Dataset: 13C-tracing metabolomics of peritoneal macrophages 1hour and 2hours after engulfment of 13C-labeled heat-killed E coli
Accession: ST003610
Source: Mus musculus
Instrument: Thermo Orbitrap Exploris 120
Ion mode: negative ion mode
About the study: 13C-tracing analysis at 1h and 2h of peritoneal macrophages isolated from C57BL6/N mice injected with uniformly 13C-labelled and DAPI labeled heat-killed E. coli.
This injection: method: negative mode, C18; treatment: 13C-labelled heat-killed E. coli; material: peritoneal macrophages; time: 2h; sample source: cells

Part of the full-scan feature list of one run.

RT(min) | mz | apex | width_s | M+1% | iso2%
3.20 | 746.561 | 1.2e5 | 5 | - | -
3.20 | 671.298 | 1.1e5 | 5 | - | -
3.20 | 149.995 | 1.1e5 | 15 | - | -
3.20 | 812.543 | 1.0e5 | 9 | - | -
3.20 | 734.436 | 9.6e4 | 11 | - | -
3.20 | 346.171 | 9.3e4 | 3 | - | -
3.20 | 171.048 | 8.6e4 | 4 | - | -
3.20 | 846.579 | 8.4e4 | 3 | - | -
3.20 | 465.308 | 7.7e4 | 2 | - | -
3.20 | 168.989 | 7.4e4 | 5 | - | -
3.21 | 481.331 | 6.4e5 | 54 | - | -
3.21 | 344.175 | 6.1e5 | 41 | - | -
3.21 | 156.945 | 5.5e5 | 51 | - | -
3.21 | 99.926 | 4.1e5 | 16 | - | -
3.21 | 601.355 | 3.6e5 | 25 | - | -
3.21 | 731.436 | 3.2e5 | 15 | - | -
3.21 | 178.913 | 1.6e5 | 14 | - | -
3.21 | 337.018 | 1.3e5 | 8 | - | -
3.21 | 577.264 | 1.1e5 | 7 | - | -
3.21 | 398.258 | 1.1e5 | 7 | - | -
3.21 | 864.569 | 1.0e5 | 3 | - | -
3.21 | 700.529 | 1.0e5 | 2 | - | -
3.21 | 281.129 | 1.0e5 | 2 | - | -
3.21 | 127.841 | 7.6e4 | 15 | - | -
3.21 | 309.174 | 7.6e4 | 1 | - | -
3.21 | 425.071 | 7.5e4 | 4 | - | -
3.21 | 240.081 | 7.2e4 | 3 | - | -
3.21 | 125.900 | 1.8e5 | 15 | - | -
3.21 | 547.235 | 1.2e5 | 4 | - | -
3.21 | 94.981 | 1.2e5 | 27 | - | -
3.21 | 349.073 | 1.0e5 | 4 | - | -
3.21 | 538.397 | 9.3e4 | 2 | - | -
3.21 | 798.552 | 8.1e4 | 1 | - | -
3.21 | 327.180 | 7.3e4 | 4 | - | -
3.21 | 501.247 | 7.1e4 | 3 | - | -
3.21 | 311.981 | 6.8e4 | 2 | - | -
3.21 | 830.587 | 6.7e4 | 2 | - | -
3.22 | 825.565 | 2.1e5 | 2 | 40 | -
3.22 | 115.921 | 1.1e5 | 8 | - | -
3.22 | 396.296 | 1.0e5 | 4 | - | -
3.22 | 313.165 | 1.0e5 | 6 | - | -
3.22 | 395.239 | 1.0e5 | 3 | - | -
3.22 | 144.041 | 7.9e4 | 6 | - | -
3.22 | 530.302 | 7.7e4 | 6 | - | -
3.22 | 277.058 | 7.6e4 | 13 | - | -
3.22 | 171.832 | 7.1e4 | 4 | - | -
3.22 | 187.061 | 6.7e4 | 6 | - | -
3.22 | 154.869 | 2.7e5 | 38 | - | -
3.22 | 344.170 | 2.6e5 | 7 | 29 | -
3.22 | 422.150 | 1.7e5 | 7 | - | -
3.22 | 650.306 | 1.2e5 | 4 | - | -
3.22 | 417.322 | 1.2e5 | 3 | - | -
3.22 | 263.950 | 1.0e5 | 3 | - | -
3.22 | 446.170 | 1.0e5 | 4 | - | -
3.22 | 110.899 | 1.0e5 | 2 | - | -
3.22 | 306.201 | 9.9e4 | 10 | - | -
3.22 | 673.481 | 9.4e4 | 6 | - | -
3.22 | 429.245 | 8.3e4 | 2 | - | -
3.22 | 834.529 | 8.3e4 | 3 | - | -
3.23 | 365.235 | 9.0e4 | 6 | - | -
3.23 | 413.231 | 8.0e4 | 3 | - | -
3.23 | 479.118 | 2.1e5 | 6 | - | -
3.23 | 160.868 | 1.5e5 | 6 | - | -
3.23 | 121.016 | 1.4e5 | 4 | - | -
3.23 | 518.953 | 1.3e5 | 7 | - | -
3.23 | 796.467 | 1.1e5 | 3 | - | -
3.23 | 525.357 | 7.6e4 | 2 | - | -
3.23 | 351.231 | 1.6e5 | 6 | - | -
3.23 | 173.046 | 1.0e5 | 4 | - | -
3.23 | 580.360 | 9.8e4 | 5 | - | -
3.23 | 575.248 | 9.3e4 | 10 | - | -
3.23 | 445.256 | 9.2e4 | 4 | - | -
3.23 | 175.079 | 6.6e4 | 2 | - | -
3.24 | 369.268 | 4.8e5 | 16 | - | -
3.24 | 269.249 | 3.5e5 | 2 | - | -
3.24 | 91.317 | 1.9e5 | 1 | - | -
3.24 | 423.145 | 1.5e5 | 6 | - | -
3.24 | 756.568 | 1.0e5 | 5 | - | -
3.24 | 93.001 | 9.4e4 | 5 | - | -
3.24 | 705.578 | 9.3e4 | 3 | - | -
3.24 | 255.088 | 9.0e4 | 4 | - | -
3.24 | 65.482 | 7.3e4 | 14 | - | -
3.24 | 599.544 | 7.1e4 | 3 | - | -
3.24 | 347.094 | 6.3e5 | 37 | 19 | -
3.24 | 160.937 | 3.8e5 | 5 | - | -
3.24 | 759.578 | 3.6e5 | 13 | 29 | -
3.24 | 758.575 | 1.4e5 | 7 | - | -
3.24 | 509.394 | 1.3e5 | 8 | - | -
3.24 | 888.532 | 8.5e4 | 5 | - | -
3.24 | 465.308 | 7.3e4 | 2 | - | -
3.25 | 276.054 | 4.9e5 | 46 | - | -
3.25 | 179.910 | 3.0e5 | 12 | - | -
3.25 | 733.434 | 1.6e5 | 6 | - | -
3.25 | 518.281 | 1.3e5 | 14 | - | -
3.25 | 929.606 | 9.8e4 | 2 | - | -
3.25 | 850.647 | 9.1e4 | 2 | - | -
3.25 | 847.582 | 8.0e4 | 3 | - | -
3.25 | 756.591 | 7.3e4 | 2 | - | -
3.25 | 420.153 | 2.8e5 | 28 | - | -
3.25 | 515.362 | 1.1e5 | 2 | - | -
3.25 | 753.587 | 9.9e4 | 7 | - | -
3.25 | 682.547 | 9.7e4 | 5 | - | -
3.25 | 468.290 | 8.5e4 | 2 | - | -
3.25 | 581.401 | 8.0e4 | 6 | - | -
3.25 | 407.266 | 7.7e4 | 3 | - | -
3.25 | 425.071 | 7.7e4 | 2 | - | -
3.25 | 351.087 | 7.4e4 | 7 | - | -
3.26 | 343.177 | 2.4e5 | 17 | - | -
3.26 | 278.050 | 2.1e5 | 7 | - | -
3.26 | 629.368 | 1.9e5 | 3 | - | -
3.26 | 377.299 | 1.6e5 | 6 | - | -
3.26 | 753.563 | 7.7e4 | 2 | - | -
3.26 | 279.047 | 4.8e5 | 55 | - | -
3.26 | 509.387 | 3.9e5 | 45 | - | -
3.26 | 349.091 | 3.6e5 | 46 | - | -
3.26 | 822.559 | 2.5e5 | 5 | - | -
3.26 | 289.070 | 2.3e5 | 18 | - | -
3.26 | 516.956 | 2.1e5 | 6 | - | -
3.26 | 91.317 | 1.9e5 | 3 | - | -
3.26 | 127.341 | 1.5e5 | 7 | - | -
3.26 | 864.570 | 8.4e4 | 5 | - | -
3.26 | 381.240 | 8.3e4 | 3 | - | -
3.27 | 491.191 | 2.4e5 | 4 | - | -
3.27 | 156.866 | 2.3e5 | 31 | - | -
3.27 | 172.843 | 1.5e5 | 5 | - | -
3.27 | 839.436 | 1.3e5 | 5 | - | -
3.27 | 724.520 | 1.0e5 | 14 | - | -
3.27 | 91.816 | 9.3e4 | 8 | - | -
3.27 | 845.632 | 8.7e4 | 9 | - | -
3.27 | 75.009 | 7.7e4 | 3 | - | -
3.27 | 256.846 | 7.5e4 | 2 | - | -
3.27 | 782.547 | 7.1e4 | 2 | - | -
3.27 | 97.328 | 7.0e4 | 6 | - | -
3.27 | 573.332 | 6.9e4 | 2 | - | -
3.27 | 903.525 | 8.8e4 | 4 | - | -
3.28 | 824.577 | 9.6e4 | 5 | - | -
3.28 | 630.370 | 8.0e4 | 2 | - | -
3.28 | 484.331 | 6.7e4 | 5 | - | -
3.28 | 192.083 | 6.5e4 | 2 | - | -
3.28 | 141.936 | 1.2e5 | 9 | - | -
3.28 | 411.170 | 1.2e5 | 6 | - | -
3.28 | 530.301 | 1.0e5 | 11 | - | -
3.29 | 159.942 | 2.5e5 | 21 | - | -
3.29 | 187.098 | 1.2e5 | 4 | - | -
3.29 | 295.264 | 8.4e4 | 2 | - | -
3.29 | 112.015 | 7.8e4 | 10 | - | -
3.29 | 365.277 | 3.2e5 | 20 | - | -
3.29 | 101.024 | 8.0e4 | 3 | - | -
3.29 | 96.020 | 6.8e4 | 2 | - | -
3.30 | 521.219 | 9.7e4 | 3 | - | -
3.30 | 229.067 | 9.3e4 | 9 | - | -
3.30 | 797.653 | 7.2e4 | 2 | - | -
3.30 | 617.483 | 6.8e4 | 2 | - | -
3.30 | 509.342 | 2.2e5 | 3 | - | -
3.30 | 435.164 | 1.8e5 | 2 | - | -
3.30 | 778.592 | 1.3e5 | 2 | - | -
3.30 | 147.019 | 1.3e5 | 6 | - | -
3.30 | 823.583 | 1.1e5 | 4 | - | -
3.30 | 359.296 | 1.1e5 | 2 | - | -
3.30 | 808.563 | 1.0e5 | 10 | - | -
3.30 | 878.520 | 7.6e4 | 2 | - | -
3.31 | 365.250 | 4.4e5 | 11 | - | -
3.31 | 100.934 | 2.3e5 | 13 | - | -
3.31 | 91.317 | 1.8e5 | 1 | - | -
3.31 | 650.306 | 1.1e5 | 3 | - | -
3.31 | 814.516 | 1.1e5 | 9 | - | -
3.31 | 830.589 | 1.0e5 | 2 | - | -
3.31 | 381.240 | 9.2e4 | 3 | - | -
3.31 | 307.195 | 8.5e4 | 4 | - | -
3.31 | 465.308 | 6.8e4 | 4 | - | -
3.31 | 273.075 | 2.9e5 | 24 | - | -
3.31 | 367.246 | 2.0e5 | 6 | - | -
3.31 | 275.071 | 2.0e5 | 16 | - | -
3.31 | 417.172 | 1.3e5 | 14 | - | -
3.31 | 773.634 | 1.1e5 | 4 | - | -
3.31 | 407.061 | 1.0e5 | 15 | - | -
3.31 | 525.357 | 8.9e4 | 2 | - | -
3.32 | 99.926 | 4.3e5 | 20 | - | -
3.32 | 83.025 | 3.6e5 | 1 | - | -
3.32 | 396.296 | 9.4e4 | 3 | - | -
3.32 | 345.174 | 9.4e4 | 5 | - | -
3.32 | 168.989 | 8.8e4 | 3 | - | -
3.32 | 119.947 | 7.1e4 | 2 | - | -
3.32 | 523.341 | 6.6e4 | 2 | - | -
3.32 | 256.236 | 1.1e5 | 4 | - | -
3.32 | 185.075 | 9.1e4 | 6 | - | -
3.32 | 263.950 | 9.0e4 | 3 | - | -
3.32 | 468.290 | 8.0e4 | 3 | - | -
3.32 | 202.997 | 7.1e4 | 4 | - | -
3.32 | 378.294 | 6.8e4 | 3 | - | -
3.32 | 365.280 | 4.3e5 | 24 | - | -
3.32 | 91.317 | 1.7e5 | 2 | - | -
3.32 | 742.539 | 1.1e5 | 5 | - | -
3.32 | 834.529 | 9.0e4 | 10 | - | -
3.32 | 804.472 | 8.2e4 | 6 | - | -
3.33 | 661.376 | 1.3e5 | 13 | - | -
3.33 | 315.254 | 1.1e5 | 13 | - | -
3.33 | 126.905 | 7.7e4 | 4 | - | -
3.33 | 483.328 | 3.0e5 | 2 | - | -
3.33 | 138.896 | 8.1e4 | 2 | - | -
3.33 | 580.360 | 7.7e4 | 5 | - | -
3.33 | 887.563 | 7.3e4 | 5 | - | -
3.34 | 348.094 | 9.4e4 | 2 | - | -
3.34 | 136.026 | 7.0e4 | 2 | - | -
3.34 | 509.342 | 1.9e5 | 11 | - | -
3.35 | 255.088 | 8.3e4 | 5 | - | -
3.35 | 513.303 | 8.3e4 | 2 | - | -
3.35 | 547.235 | 8.1e4 | 7 | - | -
3.35 | 705.580 | 7.1e4 | 5 | - | -
3.35 | 713.426 | 7.0e4 | 3 | - | -
3.35 | 207.106 | 6.9e4 | 4 | - | -
3.35 | 367.256 | 2.8e5 | 2 | - | -
3.35 | 864.449 | 9.3e4 | 6 | - | -
3.35 | 587.324 | 8.3e4 | 3 | - | -
3.35 | 288.073 | 6.9e4 | 4 | - | -
3.36 | 214.859 | 2.8e5 | 15 | - | -
3.36 | 681.543 | 2.0e5 | 2 | - | -
3.36 | 846.438 | 1.6e5 | 17 | 64 | -
3.36 | 812.544 | 1.3e5 | 3 | - | -
3.36 | 847.582 | 1.0e5 | 5 | - | -
3.36 | 281.129 | 8.5e4 | 3 | - | -
3.36 | 91.816 | 7.8e4 | 24 | - | -
3.36 | 788.523 | 7.0e4 | 7 | - | -
3.36 | 369.267 | 3.3e5 | 4 | - | -
3.36 | 780.569 | 1.3e5 | 10 | - | -
3.36 | 423.145 | 1.2e5 | 15 | - | -
3.36 | 329.288 | 1.0e5 | 2 | - | -
3.36 | 75.009 | 9.8e4 | 5 | - | -
3.36 | 836.544 | 9.0e4 | 11 | - | -
3.36 | 141.924 | 6.7e4 | 3 | - | -
3.37 | 824.646 | 1.3e5 | 4 | - | -
3.37 | 888.532 | 1.1e5 | 6 | - | -
3.37 | 229.067 | 7.9e4 | 2 | - | -
3.37 | 277.058 | 7.7e4 | 2 | - | -
3.37 | 216.857 | 7.2e4 | 5 | - | -
3.37 | 669.298 | 3.4e5 | 10 | - | -
3.37 | 161.914 | 2.5e5 | 36 | - | -
3.37 | 178.067 | 1.3e5 | 11 | - | -
3.37 | 403.325 | 1.0e5 | 9 | - | -
3.37 | 415.211 | 6.9e4 | 2 | - | -
3.37 | 704.569 | 1.9e5 | 14 | - | -
3.37 | 814.516 | 1.1e5 | 2 | - | -
3.37 | 753.546 | 6.6e4 | 2 | - | -
3.38 | 673.463 | 1.1e5 | 2 | - | -
3.38 | 778.575 | 9.3e4 | 6 | - | -
3.38 | 256.846 | 9.1e4 | 2 | - | -
3.38 | 611.329 | 7.4e4 | 3 | - | -
3.38 | 367.246 | 2.3e5 | 10 | - | -
3.38 | 248.582 | 1.5e5 | 14 | - | -
3.38 | 112.999 | 1.3e5 | 34 | - | -
3.38 | 314.328 | 1.2e5 | 2 | - | -
3.38 | 509.394 | 1.1e5 | 2 | - | -
3.38 | 312.321 | 8.9e4 | 1 | - | -
3.38 | 144.041 | 8.1e4 | 2 | - | -
3.39 | 585.528 | 7.5e4 | 3 | - | -
3.39 | 470.261 | 1.4e5 | 17 | - | -
3.39 | 365.289 | 1.1e5 | 5 | - | -
3.39 | 538.397 | 1.1e5 | 4 | - | -
3.39 | 816.576 | 9.5e4 | 7 | - | -
3.39 | 395.239 | 9.3e4 | 8 | - | -
3.39 | 375.286 | 7.6e4 | 2 | - | -
3.39 | 630.371 | 7.3e4 | 5 | - | -
3.39 | 240.081 | 7.2e4 | 3 | - | -
3.39 | 677.449 | 6.9e4 | 5 | - | -
3.40 | 342.173 | 5.9e5 | 42 | - | -
3.40 | 83.025 | 4.1e5 | 2 | - | -
3.40 | 509.386 | 3.5e5 | 17 | - | -
3.40 | 649.519 | 1.7e5 | 8 | - | -
3.40 | 547.422 | 1.0e5 | 7 | - | -
3.40 | 218.852 | 1.4e5 | 19 | - | -
3.40 | 850.491 | 8.9e4 | 7 | - | -
3.40 | 712.488 | 7.8e4 | 5 | - | -
3.40 | 339.230 | 6.8e4 | 2 | - | -
3.41 | 125.900 | 1.4e5 | 3 | - | -
3.41 | 481.115 | 1.3e5 | 8 | - | -
3.41 | 180.034 | 1.1e5 | 10 | - | -
3.41 | 792.576 | 1.0e5 | 4 | - | -
3.41 | 515.362 | 9.0e4 | 2 | - | -
3.41 | 256.236 | 7.7e4 | 3 | - | -
3.41 | 523.341 | 7.3e4 | 3 | - | -
3.41 | 443.226 | 7.1e4 | 4 | - | -
3.41 | 751.548 | 1.5e5 | 9 | - | -
3.41 | 366.221 | 1.3e5 | 3 | - | -
3.41 | 521.219 | 9.5e4 | 5 | - | -
3.41 | 770.571 | 9.4e4 | 6 | - | -
3.41 | 138.896 | 9.0e4 | 2 | - | -
3.41 | 126.905 | 8.6e4 | 4 | - | -
3.41 | 379.083 | 8.0e4 | 3 | - | -
3.41 | 278.188 | 6.9e4 | 5 | - | -
3.41 | 539.326 | 6.7e4 | 3 | - | -
3.42 | 309.174 | 1.2e5 | 3 | - | -
3.42 | 107.923 | 1.1e5 | 4 | - | -
3.42 | 513.303 | 9.9e4 | 2 | - | -
3.42 | 351.087 | 9.0e4 | 4 | - | -
3.42 | 277.068 | 8.1e4 | 3 | - | -
3.42 | 647.306 | 4.2e5 | 57 | - | -
3.42 | 127.341 | 1.6e5 | 4 | - | -
3.42 | 115.921 | 1.2e5 | 6 | - | -
3.42 | 509.394 | 1.1e5 | 5 | - | -
3.42 | 688.581 | 1.1e5 | 3 | - | -
3.42 | 546.240 | 1.0e5 | 2 | - | -
3.42 | 307.195 | 9.7e4 | 6 | - | -
3.42 | 700.529 | 9.4e4 | 7 | - | -
3.42 | 313.165 | 9.3e4 | 4 | - | -
3.42 | 197.077 | 8.5e4 | 2 | - | -
3.42 | 752.537 | 8.3e4 | 2 | - | -
3.43 | 755.527 | 6.2e5 | 29 | - | -
3.43 | 765.527 | 5.1e5 | 22 | - | -
3.43 | 780.569 | 1.6e5 | 2 | 60 | -
3.43 | 366.222 | 1.2e5 | 3 | - | -
3.43 | 845.632 | 1.1e5 | 7 | - | -
3.43 | 878.517 | 1.1e5 | 8 | - | -
3.43 | 799.554 | 1.0e5 | 3 | - | -
3.43 | 345.174 | 9.8e4 | 6 | - | -
3.43 | 96.020 | 8.9e4 | 2 | - | -
3.43 | 575.248 | 8.8e4 | 5 | - | -
3.43 | 680.575 | 8.1e4 | 5 | - | -
3.43 | 760.581 | 8.1e4 | 2 | - | -
3.43 | 174.840 | 8.0e4 | 6 | - | -
3.43 | 398.258 | 7.9e4 | 3 | - | -
3.43 | 125.900 | 1.2e5 | 2 | - | -
3.43 | 343.181 | 1.1e5 | 2 | - | -
3.43 | 97.328 | 7.4e4 | 11 | - | -
3.44 | 403.138 | 3.5e5 | 33 | - | -
3.44 | 367.256 | 2.2e5 | 4 | - | -
3.44 | 389.293 | 1.7e5 | 18 | - | -
3.44 | 341.161 | 8.6e4 | 3 | - | -
3.44 | 176.884 | 7.4e4 | 2 | - | -
3.44 | 83.025 | 6.6e5 | 2 | - | -
3.44 | 591.341 | 1.3e5 | 3 | - | -
3.44 | 753.589 | 1.1e5 | 3 | - | -
3.44 | 429.245 | 1.0e5 | 4 | - | -
3.44 | 447.245 | 9.6e4 | 2 | - | -
3.44 | 275.050 | 8.7e4 | 11 | - | -
3.44 | 413.231 | 8.4e4 | 1 | - | -
3.44 | 671.297 | 6.6e4 | 3 | - | -
3.45 | 493.188 | 1.1e5 | 6 | - | -
3.45 | 65.014 | 7.6e4 | 1 | - | -
3.45 | 714.544 | 7.4e4 | 2 | - | -
3.45 | 521.397 | 6.9e4 | 2 | - | -
3.46 | 742.539 | 1.1e5 | 13 | - | -
3.46 | 699.478 | 1.0e5 | 6 | - | -
3.46 | 125.900 | 9.6e4 | 4 | - | -
3.46 | 119.933 | 9.5e4 | 6 | - | -
3.46 | 146.912 | 9.2e4 | 3 | - | -
3.46 | 305.216 | 6.6e4 | 2 | - | -
3.46 | 194.906 | 2.7e5 | 21 | - | -
3.46 | 717.626 | 1.1e5 | 2 | - | -
3.46 | 714.616 | 7.3e4 | 3 | - | -
3.46 | 392.317 | 6.8e4 | 4 | - | -
3.46 | 365.251 | 4.2e5 | 19 | - | -
3.46 | 127.341 | 1.4e5 | 2 | - | -
3.46 | 199.007 | 1.0e5 | 8 | - | -
3.46 | 178.067 | 9.9e4 | 2 | - | -
3.46 | 171.048 | 9.7e4 | 5 | - | -
3.46 | 804.472 | 8.9e4 | 5 | - | -
3.46 | 864.448 | 8.9e4 | 4 | - | -
3.46 | 216.850 | 7.3e4 | 5 | - | -
3.46 | 509.323 | 6.6e4 | 3 | - | -
3.47 | 345.168 | 3.8e5 | 19 | - | -
3.47 | 160.937 | 2.5e5 | 4 | - | -
3.47 | 721.640 | 2.0e5 | 4 | - | -
3.47 | 367.246 | 1.9e5 | 3 | - | -
3.47 | 719.633 | 1.6e5 | 4 | - | -
3.47 | 580.359 | 1.1e5 | 5 | - | -
3.47 | 365.288 | 1.0e5 | 2 | - | -
3.47 | 513.303 | 9.8e4 | 3 | - | -
3.47 | 538.396 | 9.3e4 | 6 | - | -
3.47 | 791.402 | 8.9e4 | 3 | - | -
3.47 | 791.543 | 8.8e4 | 5 | - | -
3.47 | 315.254 | 8.4e4 | 3 | - | -
3.47 | 288.072 | 8.2e4 | 4 | - | -
3.47 | 573.485 | 7.2e4 | 4 | - | -
3.47 | 871.691 | 6.9e4 | 2 | - | -
3.47 | 757.616 | 6.9e4 | 2 | - | -
3.47 | 217.854 | 5.1e5 | 26 | - | -
3.47 | 798.555 | 1.5e5 | 11 | - | -
3.47 | 256.846 | 1.4e5 | 5 | - | -
3.47 | 75.009 | 1.3e5 | 4 | - | -
3.47 | 591.334 | 1.2e5 | 3 | - | -
3.47 | 718.630 | 1.1e5 | 3 | - | -
3.47 | 816.575 | 9.3e4 | 5 | - | -
3.47 | 547.235 | 8.4e4 | 3 | - | -
3.47 | 185.075 | 8.3e4 | 5 | - | -
3.47 | 526.203 | 7.9e4 | 2 | - | -
3.47 | 611.329 | 7.6e4 | 3 | - | -
3.48 | 816.532 | 8.1e4 | 2 | - | -
3.48 | 172.842 | 7.6e4 | 2 | - | -
3.48 | 536.406 | 7.5e4 | 4 | - | -
3.48 | 771.532 | 1.5e5 | 7 | - | -
3.48 | 714.508 | 8.9e4 | 4 | - | -
3.48 | 715.619 | 8.3e4 | 2 | - | -
3.49 | 309.174 | 1.2e5 | 6 | - | -
3.49 | 140.986 | 8.5e4 | 5 | - | -
3.49 | 631.366 | 7.1e4 | 3 | - | -
3.49 | 411.288 | 9.5e4 | 7 | - | -
3.49 | 847.442 | 8.9e4 | 9 | - | -
3.49 | 112.015 | 8.6e4 | 3 | - | -
3.49 | 273.979 | 8.5e4 | 4 | - | -
3.49 | 192.083 | 7.2e4 | 2 | - | -
